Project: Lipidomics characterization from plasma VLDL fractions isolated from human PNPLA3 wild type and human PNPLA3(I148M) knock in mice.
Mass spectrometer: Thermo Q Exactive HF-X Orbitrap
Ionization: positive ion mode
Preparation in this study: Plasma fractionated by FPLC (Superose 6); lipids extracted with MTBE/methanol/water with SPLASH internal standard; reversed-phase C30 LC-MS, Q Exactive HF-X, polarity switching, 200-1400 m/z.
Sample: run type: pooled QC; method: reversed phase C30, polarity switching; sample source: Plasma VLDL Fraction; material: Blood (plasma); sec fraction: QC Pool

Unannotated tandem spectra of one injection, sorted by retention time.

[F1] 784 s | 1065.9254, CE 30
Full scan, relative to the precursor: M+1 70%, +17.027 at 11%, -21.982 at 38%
#Mass,Relative intensity
83.061,999
93.085,11
105.070,39
113.916,12
117.070,28
120.081,15
122.097,16
131.085,38
145.101,24
213.841,12
215.181,13
220.054,13
355.299,68
367.299,33
384.325,684
401.352,252
849.020,14

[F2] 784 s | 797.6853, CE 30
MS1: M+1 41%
#Mass,Relative intensity
96.081,16
97.076,999
111.992,16
113.107,28
184.073,113
454.236,18
478.342,20
485.212,19
509.914,17
524.922,17

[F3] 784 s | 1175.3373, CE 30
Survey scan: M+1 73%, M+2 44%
#Mass,Relative intensity
83.895,649
204.142,646
359.027,910
372.309,697
447.477,579
460.997,791
470.689,601
492.554,716
514.422,708
559.394,699
651.224,820
699.435,999
819.328,721
900.136,819

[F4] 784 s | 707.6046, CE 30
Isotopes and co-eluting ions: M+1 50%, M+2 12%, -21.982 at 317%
#Mass,Relative intensity
85.032,13
107.101,13
184.073,16
185.008,13
209.758,16
209.927,15
699.515,17
699.575,23
707.604,999

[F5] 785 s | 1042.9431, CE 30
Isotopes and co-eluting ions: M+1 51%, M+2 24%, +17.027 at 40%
#Mass,Relative intensity
105.070,43
109.101,21
117.070,31
131.085,47
145.100,22
159.117,21
201.164,20
210.173,158
210.186,133
218.752,23
252.173,20
329.860,24
355.299,131
367.299,51
376.880,23
384.325,999
385.329,33
401.351,400
665.593,40

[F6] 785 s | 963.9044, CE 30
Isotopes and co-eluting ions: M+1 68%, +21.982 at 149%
#Mass,Relative intensity
100.112,390
117.138,14
364.356,278
381.383,999
645.628,337

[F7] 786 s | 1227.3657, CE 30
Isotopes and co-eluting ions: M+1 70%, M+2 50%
#Mass,Relative intensity
86.097,13
97.076,999
98.073,13
98.080,64
113.901,12
120.863,14
267.114,12
297.796,15
331.152,12
362.157,14
407.006,14
532.775,16
549.444,14
604.035,14
700.512,22
842.012,13
924.087,15
973.707,16
1171.432,16

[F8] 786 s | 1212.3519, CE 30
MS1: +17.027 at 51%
#Mass,Relative intensity
147.011,606
402.930,556
425.141,753
597.704,800
600.619,724
700.156,653
706.598,999
706.670,951
1066.418,711

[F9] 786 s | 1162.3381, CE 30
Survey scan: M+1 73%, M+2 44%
#Mass,Relative intensity
91.058,406
111.841,218
136.958,224
154.981,247
163.885,229
167.055,511
217.122,237
285.009,636
286.009,360
299.061,759
300.062,322
355.070,999
356.071,424
357.064,306
359.028,930
704.875,505
704.935,318
832.604,279
857.057,245

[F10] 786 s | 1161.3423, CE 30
#Mass,Relative intensity
91.058,319
97.895,221
149.044,297
166.924,243
167.055,315
207.046,260
265.921,248
281.051,331
285.009,933
299.061,928
320.883,241
329.730,232
355.069,995
356.067,446
359.027,999
360.028,441
433.234,231
531.892,235
553.327,222
595.449,268
624.109,244
745.199,262
982.228,257

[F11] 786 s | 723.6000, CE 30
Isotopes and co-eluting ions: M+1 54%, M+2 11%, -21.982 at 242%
#Mass,Relative intensity
59.061,13
60.081,8
60.953,7
70.097,7
89.007,7
205.032,8
210.911,75
210.923,14
370.405,8
440.025,8
462.338,8
495.265,29
505.719,10
509.001,7
603.717,7
653.057,8
692.247,9
723.599,999

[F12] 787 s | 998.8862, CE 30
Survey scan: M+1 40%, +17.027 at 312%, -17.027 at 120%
#Mass,Relative intensity
90.965,105
156.070,105
180.921,93
211.172,999
235.783,91
240.105,93
272.247,90
283.227,108
350.966,103
359.028,104
384.325,343
401.351,171
569.392,102
754.500,105
878.443,131

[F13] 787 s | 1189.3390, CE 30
#Mass,Relative intensity
91.058,408
149.045,313
167.055,446
221.084,86
223.063,123
225.043,161
239.095,136
268.977,153
285.009,675
286.009,231
299.061,257
300.061,78
344.975,391
345.976,180
355.069,407
356.069,210
359.028,999
360.027,364
400.983,148
415.035,130
416.037,137
418.994,269
419.994,190
629.577,75
699.805,116
783.457,79
1076.057,75
1114.552,87

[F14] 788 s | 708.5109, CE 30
#Mass,Relative intensity
55.065,169
62.072,149
188.201,188
481.231,191
495.266,999
551.328,547
570.575,194
600.611,194
686.790,187
699.719,162

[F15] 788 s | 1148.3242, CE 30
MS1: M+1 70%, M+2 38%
#Mass,Relative intensity
91.058,250
149.045,361
167.055,206
221.084,97
223.063,181
225.042,228
239.094,131
266.998,86
268.978,82
281.050,204
282.050,51
285.009,904
286.009,252
287.006,184
299.061,656
300.061,198
301.058,134
341.017,235
342.017,87
343.015,74
344.975,64
355.069,999
356.070,396
357.066,349
359.027,867
360.028,330
361.025,298
429.087,45

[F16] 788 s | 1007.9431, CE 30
#Mass,Relative intensity
94.979,18
100.112,150
111.982,69
111.986,34
122.959,19
201.807,21
302.833,19
312.160,24
364.355,103
381.383,378
405.184,19
645.627,226
702.555,26
705.589,199
706.521,28
706.592,783
707.595,999
707.666,45

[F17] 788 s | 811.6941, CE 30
#Mass,Relative intensity
60.081,12
86.097,55
125.000,22
184.073,999
185.076,120

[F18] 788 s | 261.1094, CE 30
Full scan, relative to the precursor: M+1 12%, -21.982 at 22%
#Mass,Relative intensity
55.950,64
95.991,63
161.942,65
173.081,68
212.774,388
261.109,999

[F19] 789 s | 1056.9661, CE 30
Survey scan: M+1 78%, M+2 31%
#Mass,Relative intensity
74.097,999
86.887,29
98.862,31
139.008,30
210.234,64
210.246,409
317.865,33
384.325,368
401.351,146
673.811,34
772.900,33

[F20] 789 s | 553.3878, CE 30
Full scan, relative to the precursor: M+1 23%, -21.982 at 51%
#Mass,Relative intensity
53.911,68
59.949,74
95.045,78
132.993,72
210.214,102
210.223,193
210.237,999
313.180,200
332.727,74
339.653,84
415.988,77
441.945,76

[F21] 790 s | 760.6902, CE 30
#Mass,Relative intensity
60.081,11
86.097,50
97.076,13
125.000,15
184.073,999

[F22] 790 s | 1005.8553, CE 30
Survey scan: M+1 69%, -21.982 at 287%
#Mass,Relative intensity
78.396,17
78.399,21
111.758,28
111.763,23
705.588,806
1005.854,999

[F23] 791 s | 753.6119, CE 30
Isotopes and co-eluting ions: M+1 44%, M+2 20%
#Mass,Relative intensity
60.081,15
86.097,42
97.076,55
125.000,13
184.073,999
210.123,67
210.135,87
210.145,16
392.471,10
706.939,11

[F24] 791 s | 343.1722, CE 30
#Mass,Relative intensity
50.990,127
105.034,495
161.942,131
163.075,999
283.115,266
299.928,134
301.124,252
343.172,399

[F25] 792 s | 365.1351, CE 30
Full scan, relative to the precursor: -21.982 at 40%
#Mass,Relative intensity
81.962,128
89.060,125
116.157,107
193.027,119
204.175,120
212.027,999
218.245,117
258.093,128
264.824,115
264.844,114
269.242,135
365.135,354

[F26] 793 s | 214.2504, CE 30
#Mass,Relative intensity
50.831,153
51.604,206
59.855,154
60.087,156
61.719,186
62.476,150
64.832,159
73.227,157
76.393,150
100.347,152
158.483,176
191.024,999

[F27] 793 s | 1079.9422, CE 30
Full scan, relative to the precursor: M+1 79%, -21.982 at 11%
#Mass,Relative intensity
97.076,999
212.975,13
384.325,37
401.352,13

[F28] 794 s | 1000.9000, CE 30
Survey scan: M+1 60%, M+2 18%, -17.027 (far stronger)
#Mass,Relative intensity
87.045,22
88.016,19
105.070,44
117.070,30
122.096,23
131.085,49
200.167,20
308.760,23
355.298,103
367.299,53
372.993,20
380.834,20
384.302,15
384.325,999
401.352,319
458.929,22
644.732,22
665.599,23
699.427,38

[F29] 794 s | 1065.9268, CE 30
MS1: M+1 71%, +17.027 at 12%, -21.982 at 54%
#Mass,Relative intensity
83.061,999
90.108,13
105.070,38
109.068,11
117.070,19
131.086,24
137.075,13
159.994,14
196.971,13
331.728,12
353.284,14
355.299,61
367.300,29
384.325,590
401.352,223
401.380,24
522.058,12
665.595,16

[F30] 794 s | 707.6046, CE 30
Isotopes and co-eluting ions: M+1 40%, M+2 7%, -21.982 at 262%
#Mass,Relative intensity
86.023,14
163.870,14
168.118,14
190.217,13
256.208,14
457.682,15
489.988,15
518.332,19
524.144,17
547.015,16
707.604,999

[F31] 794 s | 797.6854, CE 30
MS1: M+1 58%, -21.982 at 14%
#Mass,Relative intensity
97.076,999
113.107,20
146.981,13
184.073,77
185.077,13
214.821,11
253.950,10
310.971,13
384.325,15
623.852,11
706.237,27
706.299,16
769.580,11

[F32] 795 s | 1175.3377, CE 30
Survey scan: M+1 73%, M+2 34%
#Mass,Relative intensity
199.184,907
261.743,937
313.748,897
1092.352,999

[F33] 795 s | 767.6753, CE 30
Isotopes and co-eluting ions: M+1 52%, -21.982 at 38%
#Mass,Relative intensity
83.061,999
90.986,24
111.092,40
197.972,30
292.932,29
386.341,50
699.959,28
708.289,32

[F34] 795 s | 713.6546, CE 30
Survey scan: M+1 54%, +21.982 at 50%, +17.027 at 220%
#Mass,Relative intensity
86.894,87
102.071,98
105.070,368
113.029,114
127.887,98
132.169,94
135.823,97
204.121,107
235.014,101
384.324,559
386.339,198
414.372,999
432.942,107
501.871,113
514.573,105
700.079,167

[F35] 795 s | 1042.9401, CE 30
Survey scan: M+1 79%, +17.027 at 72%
#Mass,Relative intensity
105.070,39
117.070,45
122.096,48
131.085,68
215.145,31
285.305,31
318.278,29
355.299,143
367.299,48
382.713,33
384.325,999
401.352,349
462.930,32
601.888,33
626.257,30
665.596,37
688.702,30
718.492,32
947.184,35

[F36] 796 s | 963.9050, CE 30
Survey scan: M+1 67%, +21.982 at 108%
#Mass,Relative intensity
83.086,10
100.112,365
117.139,14
364.356,278
381.383,999
645.627,365

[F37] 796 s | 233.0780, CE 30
#Mass,Relative intensity
58.992,250
67.930,258
139.984,306
172.087,278
188.071,272
233.078,999

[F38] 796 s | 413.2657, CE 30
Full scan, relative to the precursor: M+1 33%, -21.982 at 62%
#Mass,Relative intensity
52.921,122
54.945,176
59.035,118
75.922,129
80.035,122
81.931,111
81.949,130
90.087,113
114.888,129
117.845,131
211.965,999
413.266,197

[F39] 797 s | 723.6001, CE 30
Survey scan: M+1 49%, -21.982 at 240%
#Mass,Relative intensity
59.061,9
60.081,11
62.961,7
77.041,8
150.129,7
210.906,73
270.797,8
304.837,8
335.289,8
426.684,8
489.769,7
495.264,15
543.971,8
567.357,8
692.564,8
723.599,999

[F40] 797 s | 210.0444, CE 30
#Mass,Relative intensity
57.938,139
153.188,150
168.076,999
193.133,203
203.929,131

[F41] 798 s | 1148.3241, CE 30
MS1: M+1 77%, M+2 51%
#Mass,Relative intensity
91.058,654
114.073,79
149.045,231
167.055,386
221.084,72
223.063,171
224.063,50
225.043,213
239.094,151
240.096,51
268.978,112
281.051,104
285.009,866
286.009,233
287.005,174
299.061,771
300.062,207
301.058,146
303.019,46
341.017,184
342.018,62
344.975,61
355.069,999
356.070,448
357.067,379
359.028,938
360.028,347
361.025,330

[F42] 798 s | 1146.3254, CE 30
#Mass,Relative intensity
91.058,383
114.074,44
149.045,173
167.055,247
190.071,22
221.084,46
223.063,137
225.042,185
239.095,105
266.999,34
268.978,85
281.051,100
283.030,21
285.009,723
299.061,643
303.019,31
324.986,28
341.017,137
342.996,21
344.976,80
355.069,999
359.027,895
371.101,22
373.081,24
382.044,23
415.036,45
429.088,56
699.672,23

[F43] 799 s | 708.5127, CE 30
#Mass,Relative intensity
86.077,142
122.998,139
150.084,125
288.777,150
298.124,131
315.756,144
383.140,159
465.324,155
495.265,999
499.031,174
551.327,544
571.291,141

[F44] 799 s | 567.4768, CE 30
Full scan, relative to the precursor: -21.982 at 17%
#Mass,Relative intensity
69.045,465
98.877,54
115.043,59
157.186,60
163.830,62
190.881,64
198.002,69
203.236,65
210.153,983
549.480,174
567.482,999

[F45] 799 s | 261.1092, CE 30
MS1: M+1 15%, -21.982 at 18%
#Mass,Relative intensity
81.872,48
105.874,42
118.901,49
138.091,50
161.828,43
173.081,50
177.221,40
186.136,43
261.109,999

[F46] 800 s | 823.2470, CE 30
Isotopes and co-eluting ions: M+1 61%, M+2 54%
#Mass,Relative intensity
83.061,999
139.930,33
141.900,30
161.905,34
172.180,32
184.073,42
208.037,34
362.664,32
484.290,39
592.998,31
686.556,32
700.821,38
734.387,35

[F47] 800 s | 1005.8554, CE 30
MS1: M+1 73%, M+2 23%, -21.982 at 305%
#Mass,Relative intensity
698.899,15
705.532,14
705.589,792
1005.854,999

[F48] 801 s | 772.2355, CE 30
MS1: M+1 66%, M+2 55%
#Mass,Relative intensity
74.097,138
116.107,180
134.099,127
184.073,999
188.205,116
196.067,114
231.029,132
231.742,105
477.817,122
493.844,124
503.062,122
542.959,115
699.243,185
767.357,132

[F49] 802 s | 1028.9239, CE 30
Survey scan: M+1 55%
#Mass,Relative intensity
81.070,17
105.070,52
117.070,37
122.096,33
131.085,49
145.101,29
171.117,12
173.132,15
187.148,14
201.164,16
272.199,16
337.288,11
353.285,16
355.298,115
356.301,13
365.153,11
367.299,51
368.302,17
380.877,12
384.325,999
385.328,158
401.352,361
402.356,77
665.593,22
699.786,16
705.496,13
765.508,12
896.072,10

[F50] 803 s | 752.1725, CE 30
#Mass,Relative intensity
82.867,159
162.000,160
184.073,580
189.020,159
211.016,999
211.029,704
436.705,143

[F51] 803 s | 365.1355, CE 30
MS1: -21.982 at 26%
#Mass,Relative intensity
58.049,139
67.077,154
118.149,155
161.146,166
261.196,146
276.014,141
355.987,213
365.135,999
